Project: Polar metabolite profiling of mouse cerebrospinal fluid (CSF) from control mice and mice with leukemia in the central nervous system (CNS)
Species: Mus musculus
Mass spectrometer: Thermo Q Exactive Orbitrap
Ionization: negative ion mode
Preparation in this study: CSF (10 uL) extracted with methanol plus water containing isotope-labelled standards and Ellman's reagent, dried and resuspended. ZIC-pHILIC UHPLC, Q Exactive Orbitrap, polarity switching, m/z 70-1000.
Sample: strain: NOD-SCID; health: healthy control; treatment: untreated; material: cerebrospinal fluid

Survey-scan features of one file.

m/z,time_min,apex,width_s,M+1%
392.037,9.30,9.8e5,8,9
126.003,9.30,8.2e5,14,-
197.996,9.30,7.9e5,21,-
279.072,9.30,5.8e5,17,-
342.062,9.30,4.9e5,8,-
204.088,9.30,4.9e5,11,-
395.065,9.32,1.1e6,11,8
338.045,9.32,8.7e5,15,-
319.048,9.33,2.0e6,16,14
112.052,9.33,1.5e6,54,-
277.038,9.33,1.2e6,35,-
130.051,9.33,1.1e6,56,-
113.036,9.33,1.0e6,11,-
364.043,9.33,7.0e5,14,-
191.029,9.33,6.0e5,13,-
111.020,9.33,4.8e5,8,-
165.067,9.36,4.1e6,70,-
349.059,9.36,3.5e6,13,-
130.999,9.36,2.2e6,21,-
341.073,9.36,1.2e6,14,-
135.024,9.36,9.6e5,11,-
189.041,9.36,8.9e5,30,-
345.028,9.36,7.9e5,20,-
449.075,9.36,7.6e5,16,-
172.062,9.36,6.8e5,40,-
116.007,9.36,6.5e5,25,-
168.030,9.36,6.1e5,33,-
181.062,9.36,6.0e5,59,-
147.056,9.36,5.6e5,59,-
429.049,9.38,5.5e5,13,-
339.058,9.38,4.5e6,15,13
355.052,9.38,2.7e6,14,13
160.062,9.38,2.0e6,37,-
151.051,9.38,1.3e6,81,-
297.026,9.38,1.0e6,13,-
197.977,9.38,9.5e5,32,-
191.011,9.38,8.1e5,14,-
112.040,9.38,8.1e5,67,-
348.063,9.38,7.9e5,13,-
90.028,9.38,6.1e5,22,-
387.038,9.38,6.1e5,20,-
300.073,9.38,6.0e5,14,-
166.051,9.38,5.7e5,27,-
153.990,9.38,5.2e5,8,-
131.046,9.38,5.1e5,8,-
125.044,9.38,5.0e5,21,-
337.078,9.38,5.0e5,32,-
318.052,9.38,4.9e5,10,-
393.079,9.40,9.0e5,9,-
175.019,9.41,2.3e6,13,-
374.042,9.41,2.2e6,12,-
347.043,9.41,1.7e6,12,-
300.040,9.41,1.3e6,8,-
201.021,9.41,1.0e6,14,-
122.025,9.41,1.0e6,78,-
421.063,9.41,9.1e5,14,10
139.051,9.41,6.6e5,29,-
163.052,9.41,6.5e5,30,-
175.086,9.41,6.4e5,13,-
76.970,9.41,5.8e5,13,-
123.009,9.41,5.7e5,21,-
213.041,9.41,4.7e5,22,-
431.065,9.41,4.7e5,11,-
175.033,9.44,2.4e6,6,-
175.015,9.44,1.4e6,11,-
359.043,9.44,1.4e6,10,-
349.042,9.44,1.3e6,12,-
316.036,9.44,9.7e5,13,-
278.999,9.44,8.1e5,14,-
379.052,9.44,7.8e5,11,-
341.110,9.44,6.7e5,12,-
137.036,9.44,6.6e5,13,-
507.081,9.44,6.4e5,10,-
346.047,9.44,5.9e5,8,-
208.986,9.44,5.3e5,6,-
324.066,9.44,5.1e5,38,-
207.051,9.44,4.6e5,6,-
288.073,9.44,4.4e5,10,-
351.057,9.45,3.1e6,10,-
317.033,9.46,3.5e6,12,-
175.017,9.46,2.5e6,13,-
80.965,9.46,1.8e6,402,-
410.103,9.46,1.7e6,40,-
423.079,9.46,1.3e6,32,7
174.963,9.46,8.0e5,11,-
211.002,9.46,7.7e5,10,-
174.017,9.46,7.2e5,11,-
200.057,9.49,2.3e6,14,-
186.004,9.49,1.1e6,13,-
206.031,9.49,8.0e5,46,-
108.992,9.49,7.3e5,68,-
182.046,9.49,7.0e5,75,-
262.076,9.49,6.8e5,11,-
203.056,9.49,6.1e5,11,-
276.044,9.49,4.7e5,10,-
185.009,9.49,4.5e5,13,-
123.057,9.52,3.2e6,132,-
145.051,9.52,2.8e6,18,-
187.025,9.52,2.7e6,16,-
226.036,9.52,9.7e5,14,-
